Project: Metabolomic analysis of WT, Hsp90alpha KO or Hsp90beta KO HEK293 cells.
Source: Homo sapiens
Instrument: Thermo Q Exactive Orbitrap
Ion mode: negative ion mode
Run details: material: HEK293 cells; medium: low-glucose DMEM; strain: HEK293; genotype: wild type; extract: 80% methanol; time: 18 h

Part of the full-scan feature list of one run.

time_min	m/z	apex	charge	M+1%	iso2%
7.50	301.059	4.3e4	-	-	-
7.50	297.095	3.9e4	-	-	-
7.50	152.057	3.7e4	-	-	-
7.50	420.199	3.6e4	-	-	-
7.52	306.033	4.3e5	-	-	-
7.52	290.055	2.4e5	-	-	-
7.52	312.050	2.3e5	-	-	-
7.52	206.002	2.2e5	-	-	-
7.52	233.021	1.9e5	-	-	-
7.52	372.058	1.1e5	-	-	-
7.52	270.039	9.0e4	-	-	-
7.52	164.039	3.1e4	-	-	-
7.52	461.088	3.1e4	-	-	-
7.54	150.023	9.8e4	-	-	-
7.54	379.085	6.1e4	-	-	-
7.54	148.052	5.3e4	-	-	-
7.54	336.011	3.5e4	-	-	-
7.54	559.070	3.0e4	-	-	-
7.56	298.160	2.7e5	-	-	-
7.56	199.072	6.0e4	-	-	-
7.56	119.031	4.3e4	-	-	-
7.56	215.033	3.9e4	-	-	-
7.56	172.098	3.8e4	-	-	-
7.56	281.988	3.7e4	-	-	-
7.56	380.163	3.6e4	-	-	-
7.58	292.140	1.2e5	-	-	-
7.58	219.077	9.7e4	-	-	-
7.58	331.094	7.6e4	-	-	-
7.58	470.039	5.9e4	-	-	-
7.58	194.906	4.5e4	-	-	-
7.58	140.072	3.1e4	-	-	-
7.58	386.133	3.0e4	-	-	-
7.60	74.025	1.2e5	-	-	-
7.60	404.131	5.0e4	-	-	-
7.60	201.088	3.8e4	-	-	-
7.60	204.098	3.4e4	-	-	-
7.63	242.065	1.8e5	-	-	-
7.63	306.058	1.6e5	-	-	-
7.63	245.039	9.9e4	-	-	-
7.63	152.035	7.1e4	-	-	-
7.63	301.021	5.3e4	-	-	-
7.63	119.031	4.5e4	-	-	-
7.63	318.050	4.0e4	-	-	-
7.63	98.967	3.8e4	-	-	-
7.63	264.047	3.6e4	-	-	-
7.63	134.895	3.6e4	-	-	-
7.65	192.034	9.7e4	-	-	-
7.65	218.020	7.9e4	-	-	-
7.65	328.039	7.3e4	-	-	-
7.65	324.067	4.5e4	-	-	-
7.65	188.056	3.3e4	-	-	-
7.67	325.065	1.7e5	-	-	-
7.67	260.057	9.7e4	-	-	-
7.67	336.043	4.7e4	-	-	-
7.67	454.061	4.7e4	-	-	-
7.67	332.027	4.5e4	-	-	-
7.67	407.068	4.0e4	-	-	-
7.67	211.020	3.9e4	-	-	-
7.67	400.053	3.2e4	-	-	-
7.69	171.015	7.1e4	-	-	-
7.69	315.096	4.7e4	-	-	-
7.69	119.039	4.4e4	-	-	-
7.69	164.058	4.0e4	-	-	-
7.69	119.025	3.6e4	-	-	-
7.69	125.044	3.3e4	-	-	-
7.69	272.075	3.2e4	-	-	-
7.71	248.017	3.7e4	-	-	-
7.71	187.001	3.2e4	-	-	-
7.75	92.038	3.8e5	-	-	-
7.75	219.515	1.4e5	-	-	-
7.75	92.039	1.4e5	-	-	-
7.75	208.575	1.0e5	-	-	-
7.75	392.047	6.6e4	-	-	-
7.75	180.030	5.9e4	-	-	-
7.75	328.984	5.0e4	-	-	-
7.75	258.051	4.8e4	-	-	-
7.75	148.980	3.7e4	-	-	-
7.77	307.035	1.6e5	-	-	-
7.77	146.983	1.2e5	-	-	-
7.77	283.068	9.5e4	-	-	-
7.77	674.958	9.1e4	-	-	-
7.77	365.031	8.4e4	-	-	-
7.77	286.051	6.9e4	-	-	-
7.77	300.112	6.1e4	-	-	-
7.79	146.082	2.1e5	-	-	-
7.79	89.001	2.0e5	-	-	-
7.79	207.058	1.8e5	-	-	-
7.79	125.001	1.3e5	-	-	-
7.79	111.009	1.1e5	-	-	-
7.79	71.014	1.0e5	-	-	-
7.79	853.165	7.9e4	-	-	-
7.79	389.038	6.8e4	-	-	-
7.79	117.929	6.6e4	-	-	-
7.79	96.627	3.7e4	-	-	-
7.79	343.050	3.6e4	-	-	-
7.79	534.701	3.5e4	-	-	-
7.81	174.037	4.3e5	-	-	-
7.81	247.013	4.3e5	-	-	-
7.81	89.047	3.4e5	-	-	-
7.81	86.160	2.0e5	-	-	-
7.81	116.972	1.9e5	-	-	-
7.81	219.511	1.7e5	-	-	-
7.81	95.199	1.7e5	-	-	-
7.81	310.045	1.6e5	-	-	-
7.81	208.570	1.3e5	-	-	-
7.81	264.056	1.3e5	-	-	-
7.81	88.040	1.1e5	-	-	-
7.81	219.521	1.1e5	-	-	-
7.81	152.035	1.0e5	-	-	-
7.81	457.724	9.3e4	-	-	-
7.81	316.062	7.6e4	-	-	-
7.81	291.057	7.5e4	-	-	-
7.81	425.327	7.2e4	-	-	-
7.81	493.971	7.2e4	-	-	-
7.81	185.076	6.7e4	-	-	-
7.81	176.621	6.7e4	-	-	-
7.81	740.701	6.3e4	-	-	-
7.81	335.033	3.7e4	-	-	-
7.81	338.998	3.5e4	-	-	-
7.81	98.531	3.4e4	-	-	-
7.81	102.040	3.3e4	-	-	-
7.81	93.391	3.3e4	-	-	-
7.81	153.056	3.2e4	-	-	-
7.84	146.966	2.7e5	-	-	-
7.84	187.042	2.4e5	-	-	-
7.84	143.991	2.0e5	-	-	-
7.84	190.052	1.6e5	-	-	-
7.84	219.495	1.0e5	-	-	-
7.84	186.992	9.1e4	-	-	-
7.84	194.247	7.8e4	-	-	-
7.84	204.066	7.3e4	-	-	-
7.84	157.012	7.2e4	-	-	-
7.84	294.067	7.1e4	-	-	-
7.84	174.002	6.3e4	-	-	-
7.84	274.961	6.3e4	-	-	-
7.84	463.012	6.1e4	-	-	-
7.84	411.019	5.9e4	-	-	-
7.84	134.960	4.1e4	-	-	-
7.84	78.348	3.1e4	-	-	-
7.84	193.062	3.0e4	-	-	-
7.86	280.034	2.8e5	-	-	-
7.86	219.504	2.4e5	-	-	-
7.86	83.431	1.9e5	-	-	-
7.86	250.024	1.7e5	-	-	-
7.86	261.046	1.5e5	-	-	-
7.86	329.017	1.3e5	-	-	-
7.86	119.947	8.6e4	-	-	-
7.86	362.037	8.3e4	-	-	-
7.86	313.053	7.9e4	-	-	-
7.86	283.041	7.9e4	-	-	-
7.86	674.975	7.4e4	-	-	-
7.86	92.025	7.4e4	-	-	-
7.86	203.045	6.5e4	-	-	-
7.86	238.094	5.7e4	-	-	-
7.88	277.024	3.2e5	-	-	-
7.88	231.036	1.6e5	-	-	-
7.88	219.500	1.6e5	-	-	-
7.88	253.030	1.6e5	-	-	-
7.88	208.562	1.2e5	-	-	-
7.88	359.027	1.1e5	-	-	-
7.88	198.420	7.7e4	-	-	-
7.88	234.046	7.2e4	-	-	-
7.88	217.012	7.1e4	-	-	-
7.88	313.039	6.8e4	-	-	-
7.88	92.044	6.3e4	-	-	-
7.88	92.024	4.2e4	-	-	-
7.90	381.009	1.3e5	-	-	-
7.90	128.072	8.9e4	-	-	-
7.90	674.992	8.7e4	-	-	-
7.90	132.027	7.6e4	-	-	-
7.90	130.059	6.5e4	-	-	-
7.90	226.083	6.1e4	-	-	-
7.90	387.026	6.0e4	-	-	-
7.90	256.041	5.9e4	-	-	-
7.90	133.052	5.8e4	-	-	-
7.90	215.103	5.4e4	-	-	-
7.90	222.936	5.2e4	-	-	-
7.90	345.015	4.8e4	-	-	-
7.90	121.031	4.0e4	-	-	-
7.92	89.028	3.9e5	-	-	-
7.92	149.056	3.5e5	-	-	-
7.92	89.029	1.8e5	-	-	-
7.92	192.958	1.0e5	-	-	-
7.92	228.049	9.9e4	-	-	-
7.92	263.012	8.3e4	-	-	-
7.92	438.067	7.0e4	-	-	-
7.92	157.025	5.1e4	-	-	-
7.92	193.009	4.7e4	-	-	-
7.92	165.019	4.1e4	-	-	-
7.94	246.981	1.4e5	-	-	-
7.94	162.023	1.1e5	-	-	-
7.94	147.049	7.1e4	-	-	-
7.94	340.086	6.7e4	-	-	-
7.94	153.019	4.6e4	-	-	-
7.94	174.077	4.5e4	-	-	-
7.94	176.981	4.0e4	-	-	-
7.96	305.023	1.3e5	-	-	-
7.96	356.064	1.0e5	-	-	-
7.96	229.083	6.7e4	-	-	-
7.96	74.025	5.2e4	-	-	-
7.96	107.800	5.1e4	-	-	-
7.96	119.039	3.6e4	-	-	-
7.98	204.970	6.5e4	-	-	-
7.98	152.046	6.1e4	-	-	-
7.98	288.094	5.0e4	-	-	-
7.98	165.075	4.1e4	-	-	-
8.00	228.085	1.2e5	-	-	-
8.00	107.053	9.7e4	-	-	-
8.00	304.071	7.0e4	-	-	-
8.00	155.035	4.7e4	-	-	-
8.00	166.994	3.9e4	-	-	-
8.00	135.020	3.8e4	-	-	-
8.00	169.051	3.6e4	-	-	-
8.02	436.051	1.1e5	-	-	-
8.02	280.078	7.1e4	-	-	-
8.02	134.028	5.3e4	-	-	-
8.02	231.095	5.1e4	-	-	-
8.02	420.073	5.0e4	-	-	-
8.02	92.058	5.0e4	-	-	-
8.02	118.041	4.8e4	-	-	-
8.02	194.956	4.6e4	-	-	-
8.02	198.975	4.0e4	-	-	-
8.02	178.977	3.6e4	-	-	-
8.04	274.061	2.2e5	1	9	-
8.04	172.015	7.8e4	-	-	-
8.04	255.132	6.4e4	-	-	-
8.04	313.125	5.1e4	-	-	-
8.04	318.054	5.1e4	-	-	-
8.04	212.060	4.6e4	-	-	-
8.04	172.958	4.0e4	-	-	-
8.04	232.050	3.9e4	-	-	-
8.04	96.987	3.8e4	-	-	-
8.06	256.068	3.0e5	-	-	-
8.06	354.048	2.5e5	-	-	-
8.06	114.052	1.8e5	-	-	-
8.06	338.071	1.5e5	-	-	-
8.06	409.090	1.0e5	-	-	-
8.06	253.117	9.3e4	-	-	-
8.06	236.051	6.3e4	-	-	-
8.06	491.093	4.7e4	-	-	-
8.06	330.004	4.6e4	-	-	-
8.06	208.036	3.8e4	-	-	-
8.06	94.981	3.8e4	-	-	-
8.06	411.106	3.8e4	-	-	-
8.06	312.038	3.7e4	-	-	-
8.08	278.062	2.7e5	-	-	-
8.08	117.066	2.0e5	-	-	-
8.08	311.110	1.3e5	-	-	-
8.08	327.087	6.0e4	-	-	-
8.08	302.055	5.8e4	-	-	-
8.08	230.034	5.7e4	-	-	-
8.08	286.078	5.0e4	-	-	-
8.08	187.083	4.9e4	-	-	-
8.08	201.088	4.1e4	-	-	-
8.08	258.065	4.1e4	-	-	-
8.08	220.996	3.9e4	-	-	-
8.08	393.113	3.8e4	-	-	-
8.10	116.067	3.4e5	-	-	-
8.10	114.059	2.1e5	-	-	-
8.10	116.077	1.4e5	-	-	-
8.10	168.078	7.4e4	-	-	-
8.10	360.065	7.1e4	-	-	-
8.10	248.000	5.3e4	-	-	-
8.10	235.039	5.0e4	-	-	-
8.10	329.103	4.8e4	-	-	-
8.10	199.034	4.2e4	-	-	-
8.10	140.072	4.1e4	-	-	-
8.10	90.031	3.9e4	-	-	-
8.10	181.062	3.7e4	-	-	-
8.10	90.412	3.6e4	-	-	-
8.12	155.002	3.4e5	-	-	-
8.12	129.019	2.2e5	-	-	-
8.12	115.053	1.5e5	1	13	-
8.12	118.969	8.0e4	-	-	-
8.12	219.977	7.2e4	-	-	-
8.12	116.104	7.1e4	-	-	-
8.12	251.101	6.9e4	-	-	-
8.12	241.093	6.5e4	-	-	-
8.12	226.070	6.0e4	-	-	-
8.12	189.031	3.9e4	-	-	-
8.12	101.036	3.8e4	-	-	-
8.12	154.433	3.7e4	-	-	-
8.14	211.082	4.0e5	1	10	9
8.14	116.068	2.9e5	-	-	-
8.14	187.038	2.7e5	-	-	-
8.14	220.093	8.0e4	-	-	-
8.14	189.035	6.0e4	-	-	-
8.14	192.055	5.8e4	-	-	-
8.14	257.070	4.6e4	-	-	-
8.14	172.142	4.0e4	-	-	-
8.14	169.098	4.0e4	-	-	-
8.14	197.067	3.8e4	-	-	-
8.14	214.057	3.7e4	-	-	-
8.16	292.041	2.5e5	-	-	-
8.16	368.027	1.2e5	-	-	-
8.16	154.071	1.1e5	-	-	-
8.16	216.099	9.9e4	-	-	-
8.16	423.069	8.0e4	-	-	-
8.16	247.093	6.0e4	-	-	-
8.16	314.024	5.7e4	-	-	-
8.16	119.039	5.5e4	-	-	-
8.16	347.083	5.4e4	-	-	-
8.16	266.124	5.2e4	-	-	-
8.16	374.044	5.2e4	-	-	-
8.16	184.073	5.1e4	-	-	-
8.16	352.050	4.9e4	-	-	-
8.18	114.052	2.1e5	-	-	-
8.18	232.020	1.4e5	-	-	-
8.18	152.002	1.2e5	-	-	-
8.18	325.089	1.0e5	-	-	-
8.18	288.999	7.0e4	-	-	-
8.18	295.016	5.1e4	-	-	-
8.18	114.063	5.0e4	-	-	-
8.18	204.030	3.7e4	-	-	-
8.20	185.994	3.4e5	-	-	-
8.20	150.017	3.3e5	-	-	-
8.20	240.049	1.4e5	-	-	-
8.20	226.003	1.1e5	-	-	-
8.20	301.042	1.0e5	-	-	-
8.20	341.066	9.9e4	-	-	-
8.20	443.066	7.2e4	-	-	-
8.20	265.080	6.5e4	-	-	-
8.20	199.134	5.3e4	-	-	-
8.20	212.018	4.9e4	-	-	-
8.20	269.249	3.8e4	-	-	-
8.20	316.035	3.8e4	-	-	-
8.20	133.041	3.0e4	-	-	-
8.22	146.966	3.3e5	-	-	-
8.22	361.063	2.8e5	1	17	-
8.22	437.049	1.4e5	-	-	-
8.22	368.107	6.9e4	-	-	-
8.22	147.066	6.0e4	-	-	-
8.22	220.887	5.0e4	-	-	-
8.22	111.045	3.6e4	-	-	-
8.22	173.011	3.5e4	-	-	-
8.24	364.037	2.2e5	-	-	-
8.24	358.020	1.6e5	-	-	-
8.24	337.018	1.3e5	-	-	-
8.24	285.120	1.1e5	-	-	-
8.24	127.998	1.1e5	-	-	-
8.24	515.061	7.4e4	-	-	-
8.24	421.071	6.9e4	-	-	-
8.24	226.012	5.6e4	-	-	-
8.24	410.087	4.6e4	-	-	-
8.26	339.068	2.7e5	1	18	-
8.26	295.033	2.3e5	-	-	-
8.26	187.991	1.2e5	-	-	-
8.26	128.045	1.1e5	-	-	-
8.26	176.056	9.5e4	-	-	-
8.26	490.093	9.5e4	-	-	-
8.26	509.044	8.5e4	-	-	-
8.26	199.683	8.0e4	-	-	-
8.26	85.004	4.8e4	-	-	-
8.26	94.787	4.3e4	-	-	-
8.26	482.026	4.2e4	-	-	-
8.26	141.949	3.8e4	-	-	-
8.26	144.752	3.4e4	-	-	-
8.28	129.032	4.1e5	-	-	-
8.28	559.116	1.3e5	1	46	-
8.28	264.160	6.7e4	-	-	-
8.28	732.141	6.3e4	-	-	-
8.28	295.025	5.8e4	-	-	-
8.28	342.043	5.8e4	-	-	-
8.28	82.030	4.7e4	-	-	-
8.28	191.031	4.7e4	-	-	-
8.28	119.025	4.5e4	-	-	-
8.30	408.090	3.0e5	-	-	-
8.30	506.070	1.6e5	-	-	-
8.30	339.123	1.2e5	-	-	-
8.30	164.012	7.8e4	-	-	-
8.30	302.051	6.3e4	-	-	-
8.30	131.043	6.0e4	-	-	-
8.30	314.042	4.9e4	-	-	-
8.30	710.147	4.9e4	-	-	-
8.30	258.052	4.7e4	-	-	-
8.30	166.009	4.3e4	-	-	-
8.30	182.423	4.2e4	-	-	-
8.30	130.014	4.0e4	-	-	-
8.32	575.094	3.3e5	1	23	-
8.32	581.111	2.6e5	1	29	-
8.32	237.091	1.5e5	-	-	-
8.32	726.126	1.5e5	-	-	-
8.32	446.058	8.7e4	-	-	-
8.32	512.087	7.5e4	-	-	-
8.32	657.100	5.6e4	-	-	-
8.32	281.248	5.2e4	-	-	-
8.32	877.157	5.1e4	-	-	-
8.32	388.116	4.2e4	-	-	-
8.32	488.043	4.1e4	-	-	-
8.34	227.961	3.2e5	-	-	-
8.34	128.026	1.1e5	-	-	-
8.34	173.057	8.5e4	-	-	-
8.34	338.097	5.7e4	-	-	-
8.34	142.014	4.8e4	-	-	-
8.34	490.148	3.7e4	-	-	-
8.34	141.067	3.3e4	-	-	-
8.36	139.051	1.4e5	-	-	-
8.36	206.057	4.3e4	-	-	-
8.36	130.036	3.0e4	-	-	-
8.38	275.088	1.0e5	-	-	-
